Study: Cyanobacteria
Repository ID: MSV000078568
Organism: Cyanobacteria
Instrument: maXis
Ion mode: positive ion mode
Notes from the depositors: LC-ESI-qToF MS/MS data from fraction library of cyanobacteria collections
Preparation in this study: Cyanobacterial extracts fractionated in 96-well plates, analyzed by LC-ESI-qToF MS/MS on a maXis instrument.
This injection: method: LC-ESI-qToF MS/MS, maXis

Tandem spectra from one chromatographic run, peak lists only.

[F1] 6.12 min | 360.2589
mz = [279.1894, 281.1508, 280.1910, 220.0910, 281.1927, 342.2055, 230.1214, 341.2081, 314.1735, 358.1651, 269.1875, 271.1259, 201.0837, 316.1558, 243.0583, 158.9615, 182.1577, 209.1311]
rel = [100, 57, 52, 51, 50, 49, 49, 45, 44, 44, 43, 42, 40, 40, 40, 39, 38, 38]

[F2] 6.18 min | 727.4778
mz = [360.2481, 389.2697, 361.2595, 652.2869, 711.6425, 542.8252, 317.1485, 147.0408, 153.0529, 201.1584, 357.1764, 636.3119, 527.0538, 630.2462, 360.8912, 164.0640, 221.0827, 651.3061]
rel = [100, 92, 88, 59, 53, 47, 46, 44, 42, 42, 42, 42, 42, 42, 40, 39, 38, 38]

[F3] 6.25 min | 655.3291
mz = [595.2794, 596.2996, 653.2963, 399.1801, 550.2559, 349.1194, 401.2349, 539.2275, 610.2768, 161.1401, 653.3578, 276.6972, 181.1209, 320.1577, 389.1943, 428.6517, 472.1652, 626.2994]
rel = [100, 71, 70, 49, 47, 45, 44, 44, 42, 42, 40, 39, 38, 38, 38, 38, 38, 38]

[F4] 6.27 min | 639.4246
mz = [381.1690, 301.1722, 361.2523, 205.0499, 463.2588, 383.1542, 173.1319, 511.3386, 624.4822, 389.2098, 553.2993, 609.2662, 338.6590, 511.1111, 331.1844, 569.2419, 276.0286, 382.2040]
rel = [100, 70, 64, 58, 58, 56, 54, 53, 52, 51, 51, 51, 50, 50, 50, 50, 49, 49]

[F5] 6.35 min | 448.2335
mz = [315.1856, 174.1366, 159.0901, 248.1278, 446.3070, 291.2125, 317.1485, 405.2040, 352.9047, 395.7640, 201.0398, 187.1439, 446.2727, 242.0330, 264.1231, 165.0522, 277.1512, 284.7610]
rel = [100, 60, 57, 57, 57, 54, 54, 54, 53, 52, 49, 47, 47, 46, 46, 45, 45, 45]

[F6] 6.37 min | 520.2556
mz = [308.1568, 292.0352, 378.1927, 247.2665, 368.1918, 498.2283, 448.3912, 178.1015, 309.1079, 173.0772, 278.9901, 219.1421, 238.7681, 375.0793, 482.2533, 271.9209, 295.1866, 306.2416]
rel = [100, 95, 95, 92, 88, 88, 87, 85, 85, 83, 83, 82, 82, 82, 80, 78, 77, 77]

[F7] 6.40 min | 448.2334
mz = [442.1452, 446.2805, 205.8803, 107.9622, 207.1073, 398.9338, 416.2807, 225.0445, 446.2585, 151.1063, 220.1359, 297.1833, 91.0283, 173.1320, 182.1134, 105.0679, 379.3776, 406.2181]
rel = [100, 94, 87, 83, 83, 72, 70, 69, 69, 67, 67, 67, 66, 66, 66, 64, 64, 64]

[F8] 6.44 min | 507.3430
mz = [171.0717, 156.0678, 460.1794, 505.2427, 177.0932, 444.2314, 243.1177, 346.0909, 503.0146, 258.1147, 383.1860, 155.0729, 396.2624, 475.2816, 181.0109, 441.3666, 447.1393, 121.0974]
rel = [100, 97, 83, 83, 80, 80, 79, 77, 77, 76, 75, 73, 73, 73, 72, 72, 70, 69]

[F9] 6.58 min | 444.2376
mz = [401.1945, 207.1764, 424.1191, 157.1006, 185.0018, 331.2251, 368.0315, 347.1294, 214.0627, 427.2690, 198.0848, 233.1882, 234.1562, 410.2242, 221.0112, 441.2594, 363.1374, 143.0783]
rel = [100, 93, 80, 75, 73, 73, 68, 66, 63, 63, 62, 62, 62, 61, 59, 59, 55, 54]

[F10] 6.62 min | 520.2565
mz = [460.2212, 433.2193, 477.8343, 211.0614, 353.1507, 435.2699, 109.0651, 239.0289, 278.1024, 355.1884, 260.2101, 478.2433, 165.1720, 187.0400, 466.2149, 468.1078, 484.2822, 121.0163]
rel = [100, 83, 81, 74, 74, 70, 69, 64, 62, 60, 59, 59, 58, 58, 58, 58, 58, 57]

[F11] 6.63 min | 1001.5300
mz = [504.2457, 520.2420, 506.2456, 522.2390, 521.2448, 505.2490, 507.2479, 523.2422, 444.2222]
rel = [100, 91, 40, 32, 24, 16, 7, 7, 6]

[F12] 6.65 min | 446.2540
mz = [444.1556, 287.0219, 362.0938, 209.0479, 443.3099, 368.9472, 381.1870, 231.0737, 257.2103, 398.8258, 309.1560, 51.9134, 125.0587, 155.0065, 363.2044, 152.1264, 195.1036, 207.1843]
rel = [100, 90, 86, 80, 75, 72, 72, 71, 71, 71, 65, 64, 64, 61, 61, 59, 59, 59]

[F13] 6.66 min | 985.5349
mz = [504.2443, 506.2407, 507.2558, 505.2530, 426.2560, 800.7194, 444.2233, 408.2418, 508.2582, 677.6342, 396.1552, 408.3142, 378.9234, 445.2334, 562.3151, 432.2396, 828.1885, 290.2174]
rel = [100, 63, 34, 26, 11, 10, 10, 9, 9, 9, 8, 8, 8, 8, 8, 8, 8, 7]

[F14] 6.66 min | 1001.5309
mz = [504.2461, 520.2424, 506.2445, 522.2394, 521.2463, 505.2506, 507.2483, 523.2415, 522.3069, 444.2221, 508.2438, 93.9163, 500.2770, 958.2780, 404.8065, 384.1838, 426.2701, 675.2839]
rel = [100, 83, 59, 37, 27, 23, 19, 11, 7, 5, 5, 4, 4, 4, 4, 4, 4, 4]

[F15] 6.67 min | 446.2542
mz = [444.2233, 443.2925, 276.1373, 294.1161, 209.0477, 150.0289, 188.9885, 360.9431, 401.8443, 428.2841, 337.1949, 181.0964, 115.0697, 161.0538, 375.2707, 150.0850, 299.1623, 331.2202]
rel = [100, 54, 42, 42, 41, 36, 36, 36, 36, 36, 33, 32, 31, 31, 31, 30, 29, 29]

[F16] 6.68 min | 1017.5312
mz = [520.2412, 521.2468, 522.2382, 523.2485, 446.2174, 536.2631, 524.2709, 518.7414, 750.1931, 239.1334]
rel = [100, 32, 24, 7, 5, 4, 4, 3, 3, 3]

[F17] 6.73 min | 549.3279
mz = [335.1941, 450.6899, 321.1017, 124.9786, 484.8430, 537.3704, 100.1087, 224.1582, 262.1885, 337.2098, 264.1905, 451.2436, 236.1512, 390.1879, 97.0986, 196.1670, 423.1796, 147.0742]
rel = [100, 57, 54, 51, 51, 50, 49, 46, 45, 45, 44, 44, 43, 43, 42, 42, 42, 41]

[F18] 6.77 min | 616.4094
mz = [362.1921, 248.1244, 363.1940, 224.1653, 489.2825, 320.1452, 327.2300, 226.1476, 391.2501, 324.1729, 162.0534, 365.1568, 357.1985, 246.1449, 198.0988, 209.0021, 135.0236, 147.1589]
rel = [100, 50, 39, 21, 20, 18, 18, 17, 17, 15, 14, 12, 12, 11, 11, 11, 11, 11]

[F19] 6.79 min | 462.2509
mz = [462.2387]
rel = [100]

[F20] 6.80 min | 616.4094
mz = [362.1909, 248.1257, 363.1927, 489.2825, 282.1670, 490.2922, 414.1715, 156.0692, 224.1600, 226.1386, 122.0972, 359.2065, 479.2413, 213.0558, 289.1473, 163.0660, 285.1841, 269.1410]
rel = [100, 54, 37, 23, 17, 16, 12, 12, 11, 11, 11, 11, 11, 10, 10, 10, 10, 10]

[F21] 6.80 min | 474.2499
mz = [438.2511, 148.0754, 384.4263, 437.2535, 439.2578, 212.0286, 295.1143, 391.1837, 388.8880, 163.0737, 274.1437, 453.0175, 360.8909, 406.2260, 173.1215, 190.1261, 247.0596, 263.1146]
rel = [100, 52, 49, 45, 42, 41, 41, 41, 39, 38, 38, 38, 38, 38, 37, 35, 35, 35]

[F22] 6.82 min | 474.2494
mz = [418.9974, 255.8938, 149.0749, 311.2490, 190.0766, 437.2480, 471.2397, 138.1382, 224.2001, 230.2818, 318.2016, 459.3002, 423.2904, 186.0424, 275.1133, 392.2076, 438.3318, 161.0591]
rel = [100, 86, 76, 76, 71, 71, 71, 70, 68, 68, 64, 64, 62, 60, 60, 60, 60, 59]

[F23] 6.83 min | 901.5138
mz = [462.2358, 463.2389, 464.2339, 465.2368]
rel = [100, 33, 29, 7]

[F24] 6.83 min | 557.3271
mz = [270.3098, 389.7363, 512.2255, 407.6551, 479.1755, 203.1106, 334.1394, 316.1386, 136.9850, 122.0609, 416.8733, 555.2907, 552.1854, 105.0698, 259.1806, 272.3142, 361.8101, 533.3409]
rel = [100, 80, 80, 78, 72, 66, 65, 63, 62, 59, 58, 58, 57, 56, 56, 56, 54, 53]

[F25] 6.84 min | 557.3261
mz = [270.3134, 271.3154, 538.3163, 407.1887, 321.6511, 528.9092, 361.6734, 311.2593, 406.8273, 289.1434, 211.0209, 243.0429, 279.1987, 441.0192, 141.9064, 446.2133, 241.1785, 267.1849]
rel = [100, 72, 48, 45, 44, 44, 44, 41, 41, 39, 37, 36, 36, 36, 36, 34, 33, 33]

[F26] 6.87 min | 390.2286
mz = [311.2529, 312.2536, 159.0821, 220.0645, 181.0241, 249.1628, 163.9845, 360.7276, 271.1262, 387.2476, 359.9229, 175.1067, 224.0210, 123.8373, 167.0343, 184.0521, 223.9882, 300.1615]
rel = [100, 34, 9, 9, 8, 8, 8, 7, 7, 7, 7, 7, 7, 7, 7, 7, 7, 6]

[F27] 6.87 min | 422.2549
mz = [390.2159, 311.2532, 391.2202, 131.0483, 184.0487, 312.2608, 392.2136, 175.1198, 289.1549, 261.1258, 147.0403, 288.9221, 163.0708, 165.1672, 357.0286, 120.0765, 297.2615, 383.1855]
rel = [100, 67, 33, 22, 13, 12, 11, 10, 10, 10, 10, 10, 10, 10, 9, 9, 9, 9]

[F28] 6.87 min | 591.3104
mz = [224.1603, 311.2487, 221.1820, 322.2045, 305.1537, 352.0213, 312.2721, 247.1467, 301.1427, 173.1395, 287.1331, 323.2021, 532.0861, 304.1229, 444.8604, 459.4361, 574.0809, 301.1727]
rel = [100, 37, 28, 25, 24, 24, 23, 22, 22, 22, 22, 21, 21, 20, 20, 20, 20, 19]

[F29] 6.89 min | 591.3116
mz = [224.1619, 311.2551, 225.1683, 312.2558, 371.2498, 521.2563, 262.9270, 503.5233, 207.1356, 529.3673, 498.7468, 579.7274, 226.9454, 520.9564, 305.1660, 493.5994, 152.0667, 241.1199]
rel = [100, 54, 34, 33, 31, 25, 23, 23, 22, 22, 21, 21, 21, 21, 20, 20, 20, 20]

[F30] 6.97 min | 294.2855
mz = [154.1183, 120.0287, 170.1539, 181.0244, 207.1874, 238.2108, 226.9493, 244.1212, 147.0792, 178.7952, 232.9294, 156.1363, 275.1992, 189.1595, 167.1761, 190.1673, 200.1403, 211.0616]
rel = [100, 86, 77, 77, 77, 71, 69, 69, 68, 68, 68, 66, 63, 60, 56, 56, 56, 56]

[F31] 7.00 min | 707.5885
mz = [382.2709, 348.2859, 383.2734, 349.2890, 384.2754]
rel = [100, 32, 28, 8, 4]

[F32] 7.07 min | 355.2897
mz = [279.1303, 288.9157, 112.9895, 195.0879, 105.0641, 197.0612, 333.7007, 234.0647, 149.0950, 223.0283, 322.0956, 344.0293, 175.0260, 135.0727, 337.7086, 210.1814, 229.0913, 331.1676]
rel = [100, 100, 83, 80, 75, 75, 75, 74, 71, 71, 71, 71, 69, 68, 65, 62, 62, 62]

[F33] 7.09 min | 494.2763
mz = [283.0741, 164.0652, 226.9477, 417.3141, 287.1238, 311.2512, 314.8805, 355.2493, 51.9365, 155.1060, 288.9227, 348.2847, 278.2054, 321.1774, 406.2104, 283.1344, 427.6966, 254.1810]
rel = [100, 94, 94, 94, 92, 92, 92, 90, 88, 86, 86, 86, 84, 84, 84, 80, 80, 76]

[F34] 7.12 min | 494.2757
mz = [288.9182, 356.9048, 271.1496, 464.9999, 239.1184, 360.7207, 383.1783, 236.0351, 395.2133, 195.1900, 467.0753, 95.0211, 136.1082, 427.2453, 492.3026, 200.9408, 180.1070, 348.2847]
rel = [100, 61, 60, 57, 55, 54, 54, 53, 53, 52, 50, 49, 49, 49, 49, 48, 47, 46]

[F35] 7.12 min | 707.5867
mz = [382.2693, 348.2852, 383.2710, 349.2874]
rel = [100, 36, 29, 6]

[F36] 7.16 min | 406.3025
mz = [311.2538, 293.9634, 325.2675, 357.1689, 374.7591, 380.7165, 362.2803, 365.1615, 234.2195, 400.3626, 358.8405, 57.0408, 260.8918, 387.2299, 255.2070, 255.9038, 348.2091, 396.2076]
rel = [100, 45, 44, 43, 43, 40, 38, 38, 38, 38, 37, 36, 36, 36, 35, 35, 35, 35]

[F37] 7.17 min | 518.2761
mz = [266.8376, 384.9966, 161.1023, 265.0912, 382.2755, 430.0461, 427.9024, 370.1917, 444.2339, 501.0175, 211.0619, 325.2675, 438.4535, 500.2471, 184.8393, 213.1229, 472.3430, 472.7324]
rel = [100, 87, 85, 82, 82, 82, 75, 73, 73, 73, 72, 72, 72, 72, 68, 68, 67, 67]

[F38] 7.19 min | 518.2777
mz = [148.0705, 152.0643, 441.2160, 462.1284, 403.6583, 167.0190, 417.1091, 382.3293, 260.2006, 283.0836, 312.2084, 200.0248, 343.6698, 498.9782, 252.0430, 403.2225, 504.0105, 187.1517]
rel = [100, 91, 89, 89, 85, 84, 78, 75, 73, 73, 73, 71, 71, 71, 69, 69, 69, 67]

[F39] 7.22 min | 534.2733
mz = [129.9103, 186.0882, 512.2740, 383.2670, 300.0612, 122.0540, 167.0702, 374.1877, 283.1668, 363.1774, 444.7089, 503.3021, 252.1089, 459.0220, 441.0772, 473.1938, 301.0378, 423.8016]
rel = [100, 100, 100, 93, 87, 85, 84, 82, 77, 75, 75, 75, 74, 72, 70, 70, 69, 69]

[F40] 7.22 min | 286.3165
mz = [284.3272, 284.2899, 181.0614, 204.0417, 111.0759, 256.8653, 270.8770, 207.9009, 123.1096, 268.2882, 239.1609, 225.0110, 141.1249, 166.8670, 144.9910, 220.9266]
rel = [100, 31, 24, 23, 22, 21, 21, 20, 19, 19, 18, 15, 15, 15, 14, 14]

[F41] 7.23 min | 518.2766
mz = [340.2387, 432.2059, 260.1937, 203.0279, 139.0377, 511.4995, 149.0758, 382.8580, 405.2105, 283.0563, 312.2852, 352.9183, 419.2207, 245.0358, 249.0715, 456.7987, 487.4711, 460.2382]
rel = [100, 74, 72, 70, 62, 56, 55, 55, 54, 53, 53, 53, 53, 52, 52, 52, 52, 49]

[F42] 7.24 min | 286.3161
mz = [284.3283, 249.8168, 281.8590, 220.9424, 219.8933, 247.1781, 274.7038, 173.0976, 284.2903, 253.1880, 244.9924, 160.0854, 198.9184]
rel = [100, 39, 36, 36, 34, 33, 33, 29, 29, 27, 27, 26, 25]

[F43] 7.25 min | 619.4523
mz = [588.3566, 537.0057, 133.0578, 617.3835, 179.0665, 271.1689, 278.8994, 617.4236, 286.1054, 321.1623, 616.4028, 207.0697, 521.2242, 362.1973, 382.2763, 413.7578, 459.2315, 600.3908]
rel = [100, 97, 92, 92, 88, 88, 88, 81, 80, 80, 78, 76, 76, 75, 73, 73, 73, 73]

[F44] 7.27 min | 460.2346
mz = [279.1947, 155.0245, 157.0228, 414.2119, 408.3066, 416.2236, 299.2007, 215.0973, 447.7415, 224.0244, 444.3911, 79.0746, 297.1762, 391.2466, 398.2899, 260.1686, 91.0503, 147.1106]
rel = [100, 91, 60, 41, 38, 36, 31, 30, 30, 30, 30, 27, 27, 27, 27, 27, 26, 26]

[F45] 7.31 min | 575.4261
mz = [348.2847, 277.0746, 311.2491, 209.0826, 419.1686, 397.7259, 573.4906, 456.6891, 573.3476, 285.3319, 375.1247, 407.6793, 517.2653, 508.9649, 533.0837, 208.9470, 484.2431, 487.2217]
rel = [100, 71, 69, 66, 65, 60, 60, 58, 58, 57, 57, 57, 57, 55, 55, 54, 53, 53]

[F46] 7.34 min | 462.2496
mz = [460.2197, 155.0265, 335.3341, 370.6510, 326.2730, 374.8652, 410.3846, 273.0474, 305.3709, 393.8652, 324.1445, 389.1393, 407.2094, 428.3879, 132.0382, 251.1162, 382.3140, 422.2348]
rel = [100, 26, 18, 16, 15, 15, 15, 15, 15, 14, 14, 14, 14, 14, 13, 13, 13, 13]

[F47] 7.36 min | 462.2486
mz = [460.2198, 352.1904, 414.2159, 279.1933, 330.1638, 212.1155, 250.0658, 325.2791, 395.6606, 415.2455, 161.1274, 220.1298, 88.9700, 349.8634, 259.0814, 409.8444, 439.1492, 357.0481]
rel = [100, 24, 23, 17, 16, 15, 15, 15, 15, 15, 14, 14, 14, 14, 14, 14, 14, 14]

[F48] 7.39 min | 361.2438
mz = [328.2618, 274.1852, 329.2621, 226.9517, 235.1284, 158.9629, 122.0905, 233.1446, 286.3076, 237.1451, 105.8605, 101.0028, 359.1682, 250.1127, 292.9057, 308.1140, 304.3036, 275.2286]
rel = [100, 41, 19, 13, 11, 9, 8, 8, 7, 7, 6, 6, 6, 6, 5, 5, 5, 5]

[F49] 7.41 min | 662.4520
mz = [325.2685, 408.2355, 362.1895, 248.1229, 326.2764, 393.2614, 643.3533, 197.0718, 246.1720, 409.2357, 267.1159, 100.9770, 339.2457, 359.8030, 526.3137, 227.1516, 361.2349, 394.2246]
rel = [100, 89, 59, 36, 36, 32, 32, 31, 31, 29, 28, 28, 27, 27, 27, 25, 24, 24]

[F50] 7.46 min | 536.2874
mz = [534.2601, 447.2567, 235.1342, 418.2138, 325.2653, 533.3317, 133.1107, 534.3223, 133.0832, 248.0585, 454.8365, 490.8563, 519.2299, 327.2011, 339.1939, 447.1099, 432.2304, 502.1624]
rel = [100, 96, 69, 63, 56, 49, 48, 47, 46, 44, 44, 44, 44, 43, 43, 43, 42, 41]

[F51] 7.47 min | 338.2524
mz = [149.0979, 182.8796, 319.2988, 109.1109, 256.1550, 313.1636, 123.0370, 320.2244, 148.0826, 247.0782, 263.1273, 263.1984, 293.2058, 336.3115, 198.0395, 114.0898, 336.1472, 128.0592]
rel = [100, 93, 90, 80, 80, 75, 73, 73, 71, 68, 68, 68, 68, 68, 66, 64, 63, 61]

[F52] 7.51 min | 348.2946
mz = [95.0834, 142.1571, 197.1197, 335.3009, 146.0675, 339.7561, 151.0959, 193.1576, 175.1470, 186.9781, 195.9198, 238.2150, 341.1737, 101.8873, 135.1096, 233.0759, 255.0516, 346.1735]
rel = [100, 100, 82, 77, 76, 73, 70, 69, 68, 68, 65, 62, 59, 58, 58, 57, 57, 55]

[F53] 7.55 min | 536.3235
mz = [504.3105, 223.1227, 215.1091, 299.1045, 145.0993, 158.9620, 183.0548, 409.1559, 198.9679, 161.0896, 227.1755, 267.1692, 533.8151, 302.1760, 341.1840, 519.3094, 182.8663, 207.0644]
rel = [100, 87, 82, 79, 77, 75, 72, 70, 69, 67, 67, 67, 67, 66, 66, 66, 64, 62]

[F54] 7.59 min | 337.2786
mz = [319.3003, 123.1124, 335.1489, 335.2755, 105.9820, 310.1272, 212.9197, 151.1384, 210.2041, 198.1836, 276.8532, 235.1303, 204.0881, 153.1195, 171.0512, 193.1132, 205.1701, 273.3177]
rel = [100, 72, 71, 68, 59, 58, 56, 50, 50, 49, 49, 48, 47, 46, 46, 46, 46, 46]

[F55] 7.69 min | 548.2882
mz = [317.1791, 335.1919, 545.3487, 401.1888, 329.1677, 262.1868, 313.7982, 262.9189, 345.6596, 364.9346, 434.8946, 476.4458, 481.2630, 164.1131, 311.1208, 409.1496, 322.1709, 341.0788]
rel = [100, 56, 53, 52, 48, 45, 43, 42, 41, 41, 41, 41, 40, 39, 39, 39, 39, 39]

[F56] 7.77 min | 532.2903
mz = [472.2517, 474.2534, 530.2647, 511.5463, 277.1809, 436.2680, 484.0992, 103.0578, 169.0266, 491.5507, 322.8274, 275.1566, 359.9918, 274.0714, 408.2346, 213.1693, 230.1342, 155.0985]
rel = [100, 96, 76, 70, 64, 59, 59, 54, 54, 53, 48, 47, 47, 46, 46, 45, 45, 43]

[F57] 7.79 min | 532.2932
mz = [278.2443, 474.2563, 148.0724, 436.2816, 472.2559, 253.0931, 163.1065, 119.0645, 167.0215, 328.7184, 455.2607, 487.7663, 209.0536, 473.2897, 474.2255, 416.9585, 159.0822, 169.0155]
rel = [100, 82, 72, 65, 65, 48, 44, 43, 43, 42, 42, 42, 40, 39, 39, 38, 38, 38]

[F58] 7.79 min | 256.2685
mz = [238.2264, 191.1730, 140.0584, 155.1007, 133.0968, 165.1285, 166.1712, 217.9850, 219.2092, 189.1638, 201.1297, 59.9080, 207.1700]
rel = [100, 91, 88, 86, 84, 80, 77, 73, 71, 70, 70, 66, 64]

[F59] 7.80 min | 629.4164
mz = [325.2683, 373.1983, 326.2714, 327.1558, 288.9130, 575.8664, 627.4016, 250.1316, 199.0659, 373.1263, 596.3402, 329.1480, 434.8340, 625.4470, 409.0345, 275.1792, 279.1873, 541.3457]
rel = [100, 21, 15, 10, 10, 9, 7, 7, 7, 6, 6, 6, 6, 6, 6, 6, 6, 6]

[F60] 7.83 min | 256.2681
mz = [121.0974, 145.0513, 151.1184, 196.1394, 155.1058, 169.1195, 188.9860, 173.0533, 102.1001, 175.8320, 207.1675, 189.1626, 224.2031, 169.0367, 123.1099, 192.1182, 254.2631, 91.0510]
rel = [100, 80, 77, 68, 65, 63, 63, 61, 57, 56, 56, 55, 55, 54, 52, 52, 52, 51]
